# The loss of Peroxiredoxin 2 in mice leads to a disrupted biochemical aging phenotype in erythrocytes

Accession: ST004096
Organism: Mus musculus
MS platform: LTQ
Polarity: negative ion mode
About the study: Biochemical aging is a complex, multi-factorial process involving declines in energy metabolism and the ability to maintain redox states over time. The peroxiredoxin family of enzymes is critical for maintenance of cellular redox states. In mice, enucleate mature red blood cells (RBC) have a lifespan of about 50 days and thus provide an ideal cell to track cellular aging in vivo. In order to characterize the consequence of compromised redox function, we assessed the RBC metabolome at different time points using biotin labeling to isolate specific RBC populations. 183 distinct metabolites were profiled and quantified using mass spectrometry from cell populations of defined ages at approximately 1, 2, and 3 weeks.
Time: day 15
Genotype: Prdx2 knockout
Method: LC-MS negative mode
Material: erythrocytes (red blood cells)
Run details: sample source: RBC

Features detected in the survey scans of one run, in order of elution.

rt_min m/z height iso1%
2.89 862.8 1.8e3 39
2.89 384.8 1.7e3 -
2.89 655.8 1.7e3 57
2.89 372.0 1.5e3 -
2.89 294.1 1.4e3 -
2.90 233.9 1.6e4 11
2.90 258.8 1.3e4 -
2.90 236.0 1.1e4 -
2.90 257.5 6.2e3 -
2.90 820.0 3.2e3 -
2.90 298.1 2.7e3 -
2.90 238.1 1.6e3 -
2.90 860.9 1.6e3 -
2.90 338.1 1.5e3 -
2.90 644.1 1.4e3 -
2.91 243.1 1.5e4 -
2.91 282.1 1.3e4 -
2.91 421.1 9.2e3 -
2.91 821.0 5.5e3 31
2.91 495.0 3.6e3 41
2.91 215.1 3.5e3 -
2.91 310.7 3.5e3 -
2.91 819.1 3.5e3 -
2.91 338.9 2.9e3 -
2.91 300.2 2.2e3 -
2.91 391.2 1.6e3 -
2.91 385.2 1.4e3 -
2.91 435.1 1.3e3 -
2.91 193.1 6.1e3 -
2.91 194.3 3.5e3 -
2.91 239.1 2.8e3 -
2.91 309.3 2.0e3 -
2.91 196.4 1.9e3 -
2.91 378.1 1.7e3 -
2.91 657.6 1.4e3 -
2.92 178.1 1.3e4 -
2.92 413.2 4.2e3 -
2.92 639.9 3.5e3 44
2.92 287.2 1.3e3 -
2.93 267.2 2.4e3 -
2.93 274.3 1.8e3 -
2.94 559.4 7.7e3 30
2.94 297.3 6.6e3 -
2.94 156.5 3.4e3 -
2.94 380.9 1.5e3 -
2.95 365.6 2.8e3 -
2.95 300.9 2.0e3 -
2.96 387.3 1.3e3 -
2.97 216.4 1.8e3 -
2.97 338.5 1.9e3 -
2.97 424.2 1.4e3 -
2.98 189.2 9.2e3 -
2.98 372.7 2.6e3 -
2.98 266.5 1.5e3 -
3.00 335.2 1.3e3 -
3.00 228.9 8.5e3 -
3.02 268.2 3.6e3 -
3.02 334.6 2.4e3 -
3.02 571.4 1.4e3 -
3.03 329.4 1.7e3 -
3.03 350.2 1.6e3 -
3.04 328.0 1.8e3 -
3.04 494.3 1.4e3 -
3.04 144.3 4.9e3 -
3.04 259.1 1.7e3 -
3.04 272.9 1.5e3 -
3.05 603.4 5.7e3 44
3.05 330.5 2.7e3 -
3.05 312.6 2.4e3 -
3.05 338.1 1.7e3 -
3.06 250.9 4.1e3 -
3.06 451.1 1.6e3 39
3.06 440.6 1.5e3 -
3.07 462.2 7.4e3 -
3.07 311.2 7.0e3 -
3.07 250.4 3.5e3 -
3.07 312.3 2.6e3 -
3.07 350.8 1.6e3 -
3.07 418.4 1.5e3 -
3.08 228.1 9.3e3 -
3.08 252.8 2.7e3 -
3.08 310.0 1.6e3 -
3.08 357.0 1.5e3 -
3.09 363.5 2.0e3 -
3.09 291.0 1.5e3 -
3.10 385.2 2.8e3 -
3.10 362.8 1.5e3 -
3.11 313.1 1.9e3 -
3.11 325.1 1.8e3 -
3.11 338.6 1.7e3 -
3.12 316.4 2.1e3 -
3.12 337.1 1.4e3 -
3.12 415.7 1.4e3 -
3.13 289.0 4.4e3 -
3.13 339.6 1.6e3 -
3.13 303.6 1.3e4 27
3.13 289.8 1.3e4 23
3.13 462.2 1.3e4 22
3.13 287.7 1.3e4 -
3.13 305.6 8.9e3 21
3.13 509.0 8.5e3 30
3.13 327.9 6.5e3 -
3.13 325.9 6.4e3 -
3.13 507.0 4.4e3 -
3.13 511.0 4.2e3 17
3.13 775.9 3.2e3 40
3.13 240.2 1.4e3 -
3.13 341.9 1.4e3 -
3.14 485.9 1.5e4 -
3.14 280.1 5.0e3 -
3.14 327.0 3.5e3 -
3.14 773.8 2.1e3 -
3.14 302.0 2.0e3 -
3.14 777.7 1.6e3 31
3.15 647.4 6.5e3 31
3.15 301.1 3.0e3 -
3.15 385.2 5.9e3 -
3.15 192.2 3.0e3 -
3.15 373.4 1.7e3 -
3.15 340.9 1.7e3 -
3.15 411.8 1.6e3 -
3.16 328.9 3.8e3 -
3.16 409.5 1.9e3 -
3.18 206.1 1.7e3 -
3.18 268.4 1.5e3 -
3.18 668.8 1.4e3 -
3.19 462.1 1.1e4 -
3.19 338.3 2.1e3 -
3.19 235.1 1.4e3 -
3.20 512.1 1.3e3 -
3.21 258.5 1.9e3 -
3.21 329.7 1.5e3 -
3.22 211.1 5.1e3 -
3.22 417.8 1.6e3 -
3.22 316.7 3.7e3 -
3.22 294.0 3.6e3 -
3.22 326.4 2.3e3 -
3.22 156.3 2.2e3 -
3.22 296.3 1.7e3 -
3.22 263.0 1.4e3 -
3.23 385.1 3.5e3 35
3.23 532.1 1.3e3 -
3.24 691.4 3.8e3 -
3.24 258.8 2.5e3 -
3.24 539.9 1.9e3 -
3.24 366.5 1.4e3 -
3.25 196.1 2.3e3 -
3.25 290.6 2.0e3 -
3.25 266.6 1.9e3 -
3.25 417.0 1.5e3 -
3.25 339.3 1.8e3 -
3.26 197.1 7.2e3 -
3.26 313.1 2.0e3 -
3.26 327.2 1.9e3 -
3.26 340.4 1.3e3 -
3.27 461.4 1.9e3 -
3.27 312.1 1.9e3 -
3.28 202.3 3.9e3 -
3.28 301.0 3.0e3 -
3.28 434.4 1.7e3 -
3.28 338.1 1.6e3 -
3.28 530.7 1.3e3 -
3.28 386.7 1.6e3 -
3.28 514.4 1.3e3 -
3.29 240.1 1.3e4 -
3.29 372.9 4.4e3 -
3.29 330.6 2.5e3 -
3.29 301.9 2.4e3 -
3.29 302.9 1.6e3 -
3.30 372.7 2.7e3 -
3.31 268.2 1.4e3 -
3.31 304.8 1.3e3 -
3.31 439.7 1.3e3 -
3.31 329.0 3.5e3 -
3.31 332.7 1.6e3 -
3.31 525.9 1.5e3 -
3.31 259.1 1.4e3 -
3.32 735.5 2.9e3 24
3.32 300.4 2.2e3 -
3.32 412.9 1.5e3 -
3.32 353.1 1.3e3 -
3.33 550.3 1.3e3 -
3.33 490.3 1.3e3 -
3.34 555.3 1.8e3 -
3.34 480.0 1.4e3 -
3.35 208.1 7.7e3 -
3.35 356.6 2.8e3 24
3.35 313.4 1.8e3 -
3.35 344.9 1.5e3 -
3.36 330.9 3.7e3 -
3.36 266.6 2.9e3 -
3.36 296.3 1.6e3 -
3.36 543.7 1.4e3 -
3.37 252.1 7.6e3 -
3.37 142.2 5.7e3 -
3.37 584.7 1.3e3 -
3.38 478.4 1.8e3 -
3.39 399.9 2.1e3 -
3.39 418.2 1.8e3 -
3.39 308.4 1.5e3 -
